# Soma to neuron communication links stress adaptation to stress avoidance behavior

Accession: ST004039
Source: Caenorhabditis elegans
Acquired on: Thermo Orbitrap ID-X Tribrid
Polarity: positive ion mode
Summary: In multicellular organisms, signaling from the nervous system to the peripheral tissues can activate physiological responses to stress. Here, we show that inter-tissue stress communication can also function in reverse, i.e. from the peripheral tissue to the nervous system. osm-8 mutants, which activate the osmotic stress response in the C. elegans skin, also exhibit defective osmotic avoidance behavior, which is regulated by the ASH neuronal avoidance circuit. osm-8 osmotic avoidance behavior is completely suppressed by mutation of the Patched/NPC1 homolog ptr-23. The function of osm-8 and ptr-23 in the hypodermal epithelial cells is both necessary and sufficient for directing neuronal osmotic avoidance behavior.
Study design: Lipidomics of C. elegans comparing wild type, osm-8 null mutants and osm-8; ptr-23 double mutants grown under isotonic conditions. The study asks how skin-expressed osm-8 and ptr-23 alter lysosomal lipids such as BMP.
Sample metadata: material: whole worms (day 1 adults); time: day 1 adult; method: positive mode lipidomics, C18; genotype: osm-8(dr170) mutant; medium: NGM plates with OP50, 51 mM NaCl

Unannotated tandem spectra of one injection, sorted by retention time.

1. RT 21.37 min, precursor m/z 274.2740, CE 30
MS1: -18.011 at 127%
# Mass;I(rel)
274.275;100
176.208;20
210.266;17
54.050;17

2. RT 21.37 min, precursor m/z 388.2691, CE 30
# Mass;I(rel)
88.112;100
167.116;44
102.128;40
74.962;38
188.112;38

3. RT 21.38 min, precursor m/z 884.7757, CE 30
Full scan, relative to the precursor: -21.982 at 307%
# Mass;I(rel)
884.769;100
167.113;14
112.147;13

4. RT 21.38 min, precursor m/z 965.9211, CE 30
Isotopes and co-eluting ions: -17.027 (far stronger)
# Mass;I(rel)
102.128;100
111.044;33
103.131;29
225.947;29
461.770;28

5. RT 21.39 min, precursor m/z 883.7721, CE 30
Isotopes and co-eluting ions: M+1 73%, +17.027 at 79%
# Mass;I(rel)
883.768;100
287.332;10
95.086;10
377.079;9

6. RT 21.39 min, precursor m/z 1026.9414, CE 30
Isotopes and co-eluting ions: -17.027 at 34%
# Mass;I(rel)
251.105;100
533.342;90
412.148;90
391.734;86
378.828;86
409.348;81
302.744;78

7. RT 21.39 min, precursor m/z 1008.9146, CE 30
# Mass;I(rel)
875.915;100
252.944;99
162.497;90

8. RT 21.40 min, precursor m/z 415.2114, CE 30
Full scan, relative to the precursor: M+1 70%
# Mass;I(rel)
119.085;100
88.112;14
54.742;13
159.140;12

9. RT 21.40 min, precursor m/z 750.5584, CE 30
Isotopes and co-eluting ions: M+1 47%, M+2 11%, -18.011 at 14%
# Mass;I(rel)
88.112;100
672.190;15
476.202;13
588.983;13
106.051;13
99.132;13

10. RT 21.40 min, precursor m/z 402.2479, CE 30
# Mass;I(rel)
88.112;100
102.128;70
68.373;51
173.588;50
63.914;49

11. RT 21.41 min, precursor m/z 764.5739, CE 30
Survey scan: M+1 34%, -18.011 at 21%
# Mass;I(rel)
102.127;100
103.131;2
611.722;2
134.432;2

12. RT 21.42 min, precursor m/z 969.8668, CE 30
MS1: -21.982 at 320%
# Mass;I(rel)
649.603;100
648.599;95
133.101;94
657.580;92
109.101;92
650.613;87
684.602;85
643.547;85
647.602;78
201.160;77
203.182;76
833.289;73
184.071;73
502.655;67

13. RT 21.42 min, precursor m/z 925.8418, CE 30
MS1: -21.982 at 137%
# Mass;I(rel)
138.117;100

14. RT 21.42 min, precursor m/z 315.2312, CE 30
# Mass;I(rel)
88.112;100
138.877;26
59.268;24
254.852;24
56.366;23
141.517;23
113.720;22

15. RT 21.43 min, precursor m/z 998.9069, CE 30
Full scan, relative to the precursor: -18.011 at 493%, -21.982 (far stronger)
# Mass;I(rel)
358.068;100
251.103;94
124.404;83
133.333;80
769.401;78

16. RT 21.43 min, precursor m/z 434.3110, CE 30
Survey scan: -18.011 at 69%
# Mass;I(rel)
88.112;100
130.976;40
209.566;39
54.315;39
103.208;38
207.485;36
175.342;34

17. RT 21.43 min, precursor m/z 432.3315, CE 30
# Mass;I(rel)
88.112;100
102.127;53
213.213;32
88.121;30
159.064;30
246.112;26

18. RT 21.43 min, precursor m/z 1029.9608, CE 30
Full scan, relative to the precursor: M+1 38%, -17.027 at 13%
# Mass;I(rel)
107.541;100
992.650;99
218.115;91
184.772;87

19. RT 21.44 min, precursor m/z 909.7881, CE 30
# Mass;I(rel)
909.793;100
592.543;21
392.425;16
188.130;16
143.024;15

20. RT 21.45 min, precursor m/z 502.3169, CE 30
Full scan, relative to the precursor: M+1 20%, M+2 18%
# Mass;I(rel)
88.112;100
102.128;20
281.861;10
266.725;10

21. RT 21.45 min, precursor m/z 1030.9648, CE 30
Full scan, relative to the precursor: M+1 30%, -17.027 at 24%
# Mass;I(rel)
168.405;100
889.410;94
274.034;91

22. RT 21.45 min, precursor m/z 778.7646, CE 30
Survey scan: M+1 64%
# Mass;I(rel)
116.144;100
778.766;72
283.265;26
268.193;24

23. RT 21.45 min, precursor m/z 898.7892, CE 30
# Mass;I(rel)
207.501;100
616.366;97
772.722;90
150.307;90
426.074;89
190.655;83

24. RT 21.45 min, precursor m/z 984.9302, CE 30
# Mass;I(rel)
441.729;100
109.567;95
557.927;94
107.007;93

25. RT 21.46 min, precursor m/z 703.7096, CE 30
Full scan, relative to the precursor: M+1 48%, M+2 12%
# Mass;I(rel)
89.060;100
133.086;68
340.055;38
174.384;38
92.715;37
233.460;34

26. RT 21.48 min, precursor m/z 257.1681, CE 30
# Mass;I(rel)
257.167;100
113.907;13

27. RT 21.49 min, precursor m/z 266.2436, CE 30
# Mass;I(rel)
102.128;100
90.040;3
130.882;3
243.962;3

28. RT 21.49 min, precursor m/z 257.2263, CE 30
# Mass;I(rel)
175.092;100
75.047;59

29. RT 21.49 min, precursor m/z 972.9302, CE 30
# Mass;I(rel)
102.128;100
648.610;15
614.521;13
659.594;13
105.085;10
175.107;9
642.557;9

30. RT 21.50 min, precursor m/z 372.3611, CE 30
# Mass;I(rel)
88.112;100
102.128;94
162.176;51
84.296;51
54.649;47
218.700;43
89.785;42
170.580;42

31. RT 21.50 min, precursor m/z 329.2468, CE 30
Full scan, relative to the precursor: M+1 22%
# Mass;I(rel)
102.128;100
88.112;26
84.246;22
119.508;21
151.852;20
69.128;20
90.798;19

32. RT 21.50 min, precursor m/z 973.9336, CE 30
# Mass;I(rel)
102.128;100
477.906;16
493.931;16
160.913;13

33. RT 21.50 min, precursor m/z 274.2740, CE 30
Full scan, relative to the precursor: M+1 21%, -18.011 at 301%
# Mass;I(rel)
274.273;100
230.604;13
133.430;12
149.553;12
146.473;11
50.881;11
140.396;11

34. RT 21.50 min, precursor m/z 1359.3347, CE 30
# Mass;I(rel)
758.586;100
1204.146;100
698.445;95
238.137;93

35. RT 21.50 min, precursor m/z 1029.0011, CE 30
# Mass;I(rel)
960.448;100
353.287;90

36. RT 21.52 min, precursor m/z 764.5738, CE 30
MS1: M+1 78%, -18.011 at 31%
# Mass;I(rel)
102.127;100
153.829;2
103.131;2
145.603;2
80.353;2
85.263;2

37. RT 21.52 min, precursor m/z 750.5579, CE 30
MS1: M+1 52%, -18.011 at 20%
# Mass;I(rel)
88.112;100
89.116;2
578.452;2
244.786;2

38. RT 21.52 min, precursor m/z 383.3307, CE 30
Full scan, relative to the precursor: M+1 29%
# Mass;I(rel)
383.329;100
75.765;15
56.698;14
85.785;13
312.788;13
63.349;13
70.473;13

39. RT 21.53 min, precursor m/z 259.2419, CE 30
# Mass;I(rel)
183.989;100
198.247;96
256.916;87

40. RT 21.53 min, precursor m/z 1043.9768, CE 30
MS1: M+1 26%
# Mass;I(rel)
858.483;100
532.817;94
826.909;90
293.967;89
277.197;78

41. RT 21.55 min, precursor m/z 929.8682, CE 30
# Mass;I(rel)
617.552;100
111.118;44
631.576;39
716.939;35
97.101;30
396.458;29

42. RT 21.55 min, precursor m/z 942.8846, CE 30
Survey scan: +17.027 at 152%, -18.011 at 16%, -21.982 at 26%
# Mass;I(rel)
100.896;100
267.789;82
191.554;76

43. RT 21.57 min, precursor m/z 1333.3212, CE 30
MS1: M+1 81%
# Mass;I(rel)
187.203;100
497.001;72
579.181;71
536.319;70
664.003;69
1217.381;68
619.052;67
1178.605;65
300.366;63
344.711;62
404.980;62
249.057;62
729.213;61
546.151;61
933.588;61
313.338;61
472.157;60
324.002;59
647.714;59
400.690;59
138.816;59
147.118;58
1314.022;58
192.200;57
1121.482;57
236.031;56
288.357;56
434.870;55

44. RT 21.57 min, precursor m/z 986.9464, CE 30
# Mass;I(rel)
351.251;100
633.812;94
338.263;91
348.222;88

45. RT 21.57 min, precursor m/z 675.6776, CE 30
# Mass;I(rel)
85.417;100
145.795;82
641.053;81
205.635;75
74.309;75

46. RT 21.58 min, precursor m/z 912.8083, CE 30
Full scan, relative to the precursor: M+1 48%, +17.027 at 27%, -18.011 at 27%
# Mass;I(rel)
912.795;100
117.742;21
302.764;21
141.940;20

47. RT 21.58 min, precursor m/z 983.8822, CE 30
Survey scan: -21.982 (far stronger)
# Mass;I(rel)
109.902;100

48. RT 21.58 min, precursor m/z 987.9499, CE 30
# Mass;I(rel)
879.497;100
109.270;93
615.605;79
150.701;75
612.428;72
164.694;71

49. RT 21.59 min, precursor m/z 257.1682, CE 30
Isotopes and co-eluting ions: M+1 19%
# Mass;I(rel)
257.168;100
175.090;14

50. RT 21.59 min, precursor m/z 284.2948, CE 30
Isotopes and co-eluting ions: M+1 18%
# Mass;I(rel)
284.294;100
105.226;8
50.515;8

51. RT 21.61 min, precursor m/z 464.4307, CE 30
# Mass;I(rel)
74.096;100
88.112;24
102.128;7
295.603;6
253.379;6
119.487;6
110.376;5
